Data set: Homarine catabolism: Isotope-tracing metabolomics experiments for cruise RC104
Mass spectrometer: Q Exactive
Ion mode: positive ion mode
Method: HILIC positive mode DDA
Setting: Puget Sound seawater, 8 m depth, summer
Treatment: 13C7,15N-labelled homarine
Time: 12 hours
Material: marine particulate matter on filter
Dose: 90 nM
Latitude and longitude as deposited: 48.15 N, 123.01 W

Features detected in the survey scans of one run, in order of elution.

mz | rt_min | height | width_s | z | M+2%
188.9233 | 17.73 | 7.1e3 | 22 | - | -
142.0479 | 17.76 | 1.7e4 | 19 | - | -
183.0806 | 17.76 | 8.4e3 | 13 | - | -
184.0318 | 17.76 | 7.1e3 | 9 | - | -
116.1265 | 17.78 | 2.6e4 | 489 | - | -
315.0033 | 17.78 | 9.1e3 | 46 | - | -
187.1263 | 17.78 | 8.0e3 | 22 | - | -
91.0296 | 17.81 | 2.4e4 | 93 | - | -
178.1226 | 17.81 | 8.7e3 | 58 | - | -
142.0037 | 17.81 | 8.3e3 | 35 | - | -
112.0508 | 17.81 | 7.4e3 | 14 | - | -
183.0784 | 17.83 | 1.2e4 | 24 | - | -
87.0558 | 17.83 | 8.1e3 | 11 | - | -
229.1990 | 17.83 | 8.0e3 | 65 | - | -
158.9861 | 17.85 | 8.0e3 | 46 | - | -
255.9622 | 17.90 | 1.2e4 | 117 | - | -
241.9988 | 17.90 | 7.6e3 | 30 | - | -
312.0161 | 17.90 | 7.2e3 | 17 | - | -
163.0752 | 17.90 | 6.5e3 | 19 | - | -
201.0300 | 17.92 | 8.4e3 | 40 | - | -
117.1024 | 17.92 | 7.5e3 | 13 | - | -
226.1799 | 17.92 | 7.4e3 | 12 | - | -
308.9900 | 17.92 | 7.4e3 | 14 | - | -
524.8964 | 17.94 | 1.0e4 | 138 | - | -
89.0602 | 17.94 | 9.2e3 | 84 | - | -
163.5245 | 17.94 | 8.2e3 | 69 | - | -
362.9270 | 17.94 | 8.0e3 | 10 | - | -
200.0446 | 17.94 | 6.5e3 | 22 | - | -
151.1310 | 17.97 | 8.7e3 | 39 | - | -
319.1147 | 17.99 | 1.3e4 | 13 | - | -
283.9538 | 17.99 | 1.0e4 | 85 | - | -
88.0887 | 17.99 | 9.9e3 | 50 | - | -
123.0659 | 17.99 | 8.6e3 | 25 | - | -
99.9710 | 17.99 | 7.8e3 | 15 | - | -
98.9888 | 17.99 | 7.8e3 | 11 | - | -
162.1276 | 17.99 | 7.6e3 | 14 | - | -
109.0763 | 17.99 | 7.4e3 | 42 | - | -
111.5410 | 18.01 | 1.2e4 | 34 | - | -
256.9755 | 18.01 | 1.0e4 | 95 | - | -
106.0379 | 18.01 | 1.0e4 | 72 | - | -
140.1432 | 18.01 | 7.1e3 | 11 | - | -
180.9975 | 18.01 | 6.6e3 | 58 | - | -
73.0770 | 18.04 | 9.1e3 | 81 | - | -
300.9653 | 18.04 | 8.6e3 | 107 | - | -
184.0317 | 18.04 | 7.2e3 | 6 | - | -
269.9738 | 18.06 | 1.2e4 | 42 | - | -
91.5428 | 18.06 | 1.1e4 | 33 | - | -
647.8832 | 18.06 | 1.1e4 | 30 | - | -
123.0156 | 18.06 | 1.0e4 | 32 | - | -
359.1382 | 18.06 | 1.0e4 | 17 | - | -
99.0557 | 18.06 | 9.7e3 | 229 | - | -
203.9555 | 18.06 | 8.2e3 | 35 | - | -
188.9233 | 18.06 | 7.8e3 | 10 | - | -
179.0637 | 18.06 | 7.4e3 | 13 | - | -
358.2009 | 18.08 | 9.4e3 | 53 | - | -
301.9517 | 18.08 | 9.1e3 | 127 | - | -
500.9475 | 18.08 | 8.5e3 | 10 | - | -
286.9853 | 18.08 | 8.4e3 | 39 | - | -
544.9375 | 18.08 | 8.3e3 | 29 | - | -
121.9732 | 18.11 | 8.6e3 | 29 | - | -
145.0276 | 18.11 | 7.7e3 | 26 | - | -
324.9676 | 18.11 | 7.6e3 | 17 | - | -
290.2686 | 18.11 | 7.6e3 | 19 | - | -
167.0127 | 18.11 | 7.4e3 | 12 | - | -
74.0330 | 18.11 | 6.5e3 | 16 | - | -
178.9627 | 18.13 | 8.0e3 | 14 | - | -
289.9581 | 18.13 | 7.7e3 | 35 | - | -
415.9813 | 18.13 | 7.3e3 | 24 | - | -
164.6119 | 18.15 | 7.9e3 | 18 | - | -
198.1277 | 18.15 | 7.6e3 | 32 | - | -
315.0037 | 18.15 | 7.0e3 | 21 | - | -
165.0303 | 18.15 | 6.8e3 | 40 | - | -
212.9858 | 18.18 | 2.7e4 | 413 | - | -
123.3943 | 18.18 | 1.2e4 | 40 | - | -
319.1145 | 18.18 | 9.7e3 | 14 | - | -
280.0019 | 18.18 | 8.6e3 | 13 | - | -
268.9770 | 18.18 | 8.3e3 | 77 | - | -
75.0941 | 18.18 | 7.6e3 | 47 | - | -
226.0530 | 18.18 | 6.7e3 | 26 | - | -
186.9608 | 18.20 | 9.9e3 | 132 | - | -
165.0508 | 18.20 | 9.2e3 | 211 | - | -
243.2066 | 18.20 | 8.0e3 | 18 | - | -
330.9751 | 18.20 | 7.2e3 | 32 | - | -
313.1431 | 18.22 | 1.4e4 | 15 | - | -
416.9775 | 18.22 | 8.7e3 | 32 | - | -
229.1990 | 18.22 | 8.4e3 | 12 | - | -
105.0743 | 18.22 | 7.6e3 | 54 | - | -
295.9778 | 18.22 | 7.5e3 | 20 | - | -
101.0794 | 18.22 | 6.5e3 | 21 | - | -
434.9293 | 18.25 | 1.0e4 | 79 | - | -
181.1627 | 18.25 | 9.0e3 | 22 | - | -
224.9789 | 18.27 | 7.7e3 | 22 | - | -
168.0502 | 18.29 | 1.2e4 | 107 | - | -
144.0309 | 18.29 | 8.3e3 | 37 | - | -
663.8610 | 18.29 | 8.0e3 | 22 | - | -
345.9155 | 18.29 | 7.7e3 | 28 | - | -
374.9620 | 18.31 | 8.2e3 | 35 | - | -
151.1310 | 18.34 | 1.0e4 | 116 | - | -
396.3946 | 18.34 | 8.4e3 | 18 | - | -
192.9540 | 18.34 | 7.0e3 | 9 | - | -
